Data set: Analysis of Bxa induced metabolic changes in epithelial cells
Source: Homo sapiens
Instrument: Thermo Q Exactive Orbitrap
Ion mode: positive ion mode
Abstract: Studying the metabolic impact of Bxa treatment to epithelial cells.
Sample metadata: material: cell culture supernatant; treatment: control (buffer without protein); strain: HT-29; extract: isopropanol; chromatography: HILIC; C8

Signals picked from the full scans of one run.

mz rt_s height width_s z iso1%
231.149 269 4.2e5 13 - -
359.083 269 4.1e5 10 - -
324.138 269 2.5e5 14 - -
307.112 269 2.2e5 14 1 20
343.088 270 4.4e5 13 1 16
368.164 270 2.3e5 11 1 17
139.050 270 2.9e5 4 - -
198.185 271 2.1e5 4 - -
198.185 276 2.1e5 2 - -
177.044 281 3.5e5 6 - -
330.301 282 1.3e6 11 1 22
358.332 282 5.2e5 9 1 22
262.180 282 1.4e6 19 1 17
317.325 282 1.1e6 11 1 8
168.066 282 3.4e5 3 - -
244.264 283 2.0e5 7 1 17
288.290 283 1.3e7 14 1 19
316.321 283 5.2e6 13 - -
168.066 284 4.4e5 7 1 9
150.055 284 3.9e5 8 - -
122.096 289 2.2e5 4 1 9
198.097 290 1.9e6 12 - -
180.087 290 5.0e5 13 1 7
137.046 293 1.0e6 3 - -
137.046 294 9.9e5 3 1 6
89.507 294 2.4e5 5 - -
137.046 294 8.9e5 1 1 6
172.956 297 2.1e5 4 1 4
158.027 303 2.3e5 52 - -
198.185 304 3.1e5 23 - -
214.090 304 2.7e6 68 1 11
300.202 310 2.4e5 8 1 12
203.053 310 6.7e5 29 - -
298.115 310 3.4e5 8 1 12
263.074 311 2.3e5 20 - -
281.096 320 4.0e5 8 1 14
196.170 321 2.2e5 26 - -
190.050 321 5.1e5 3 1 11
198.185 322 3.3e5 40 - -
122.096 322 3.1e5 62 - -
196.170 322 2.4e5 40 - -
141.959 324 5.5e5 2 1 3
182.985 324 2.3e5 1 - -
201.984 325 4.1e5 9 1 2
436.227 327 1.6e6 3 1 34
205.068 328 6.7e6 19 1 7
402.243 329 8.6e5 3 1 29
226.082 331 2.4e5 5 1 9
244.079 332 7.2e5 12 1 8
344.228 334 2.3e5 6 1 15
183.076 335 5.4e5 5 1 9
200.103 335 5.3e5 5 1 8
222.085 336 3.2e6 5 1 9
388.227 336 5.0e5 2 1 26
358.332 338 2.9e5 9 1 21
420.200 339 2.8e5 3 1 25
381.254 340 2.1e5 4 1 27
464.129 340 2.6e5 9 1 19
442.147 341 1.3e6 9 1 20
330.301 341 8.7e5 10 1 19
386.215 341 2.0e5 2 1 22
262.180 341 6.7e5 4 1 16
349.122 342 2.3e5 4 1 16
141.959 343 3.0e5 3 - -
130.050 344 1.2e6 4 - -
316.321 346 4.7e6 14 1 21
244.264 347 2.6e5 12 - -
130.050 348 1.3e6 5 1 6
198.185 348 2.6e5 6 - -
370.202 349 1.1e6 3 1 24
258.109 350 2.4e5 4 1 12
112.050 350 3.0e5 4 1 4
130.050 350 1.1e6 1 - -
262.180 350 7.8e5 8 1 17
288.290 351 1.3e7 14 1 19
358.332 351 3.0e5 6 1 22
404.186 352 5.6e5 3 1 26
166.072 353 3.7e5 4 1 6
330.301 354 7.8e5 7 1 20
198.185 355 2.6e5 6 - -
130.050 356 6.5e5 2 - -
356.186 357 3.7e5 3 1 23
146.980 358 4.1e5 4 - -
214.253 359 1.0e6 4 1 15
317.325 359 9.9e5 4 1 7
244.264 359 2.7e5 4 1 13
198.087 361 1.5e7 5 1 9
301.036 361 5.4e5 5 1 10
180.077 361 3.2e5 5 1 8
457.090 361 2.8e5 4 1 15
367.239 361 3.5e5 4 1 25
130.159 362 4.8e5 2 - -
146.980 363 5.3e5 9 - -
121.966 363 2.0e5 3 - -
494.812 364 2.7e5 1 1 11
365.106 365 1.3e6 7 1 13
353.223 365 5.5e5 4 1 23
131.162 365 3.1e5 5 1 4
130.159 367 3.6e6 5 1 0
494.812 367 2.1e5 2 - -
